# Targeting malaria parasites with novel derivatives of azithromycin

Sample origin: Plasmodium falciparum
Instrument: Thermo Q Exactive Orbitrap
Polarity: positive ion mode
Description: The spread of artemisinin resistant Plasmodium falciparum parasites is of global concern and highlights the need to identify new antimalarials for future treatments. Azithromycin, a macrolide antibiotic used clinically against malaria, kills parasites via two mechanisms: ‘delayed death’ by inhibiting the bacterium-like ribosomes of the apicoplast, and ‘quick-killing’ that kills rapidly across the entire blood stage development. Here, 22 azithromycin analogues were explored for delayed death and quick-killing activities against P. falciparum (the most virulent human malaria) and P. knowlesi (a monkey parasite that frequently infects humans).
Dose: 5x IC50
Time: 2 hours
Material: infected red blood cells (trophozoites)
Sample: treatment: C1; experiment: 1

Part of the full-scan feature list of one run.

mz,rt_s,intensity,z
151.096,448,6.1e5,-
168.123,448,3.4e5,-
100.109,448,2.3e5,-
227.175,449,8.8e7,1
679.510,449,8.7e7,1
701.492,449,3.1e7,1
696.537,449,1.4e7,1
351.250,449,1.3e7,2
209.165,449,8.0e5,-
100.112,449,4.7e5,-
227.677,449,4.4e5,-
272.233,449,4.1e5,-
566.428,449,2.4e5,-
169.876,449,2.3e5,-
340.259,450,1.2e8,2
530.282,450,4.1e6,1
453.845,450,3.8e6,-
464.334,450,1.2e6,2
355.063,450,1.1e6,-
413.288,450,9.9e5,-
276.728,450,9.1e5,2
424.304,450,8.9e5,-
331.254,450,8.8e5,2
430.322,450,5.0e5,-
343.305,450,4.6e5,-
85.064,450,3.9e5,-
412.796,450,3.5e5,-
210.079,451,6.1e7,1
476.250,451,6.7e6,1
174.149,451,5.9e6,1
232.061,451,5.5e6,-
298.096,451,2.6e6,1
123.055,451,1.9e6,-
255.137,451,1.3e6,-
227.106,451,1.1e6,-
203.139,451,8.6e5,-
276.268,451,6.5e5,-
229.155,451,5.6e5,-
189.123,451,4.5e5,-
526.374,451,3.1e5,-
461.856,451,2.5e5,-
234.057,451,2.5e5,-
409.800,451,2.4e5,-
217.107,452,3.6e5,-
332.331,452,3.1e5,-
144.138,456,2.8e5,-
170.081,469,3.3e5,-
139.073,471,7.3e5,1
171.099,471,4.6e5,1
269.161,472,7.7e5,1
219.134,482,2.7e5,-
531.256,488,4.3e5,-
615.403,489,4.9e6,1
637.385,489,8.6e5,1
403.197,493,2.4e5,-
166.050,501,2.5e5,-
302.150,515,2.1e6,-
303.153,518,3.5e5,-
215.139,522,8.6e5,1
343.161,528,4.1e5,-
141.113,542,2.1e6,1
414.234,542,6.6e5,1
130.159,546,7.0e5,-
136.062,546,3.1e5,-
884.793,549,2.4e5,-
298.151,553,2.8e5,-
800.811,553,2.4e5,-
255.145,556,4.9e5,-
716.829,561,3.0e5,-
343.197,566,1.1e6,1
212.121,567,6.1e5,2
225.098,567,5.6e5,-
632.847,572,2.6e5,-
402.882,577,2.5e5,-
200.097,579,3.5e5,2
349.264,580,2.6e5,-
548.866,581,2.7e5,-
166.086,582,1.4e6,-
417.198,583,2.4e6,1
120.081,585,2.4e5,-
149.023,586,4.3e5,-
171.113,586,3.3e5,-
560.739,588,3.0e5,1
319.140,588,2.7e5,1
446.845,588,2.7e5,-
137.046,591,6.7e6,1
159.028,591,2.1e6,1
329.181,592,4.9e5,-
526.884,594,4.3e5,-
239.059,600,2.4e5,-
362.241,601,3.2e5,-
380.874,605,2.9e5,-
239.145,609,2.2e5,-
318.900,610,7.2e5,-
130.050,612,4.3e5,-
464.883,612,2.8e5,-
441.253,613,4.8e5,-
239.065,614,5.9e5,-
340.881,614,5.6e5,-
239.153,614,3.7e5,-
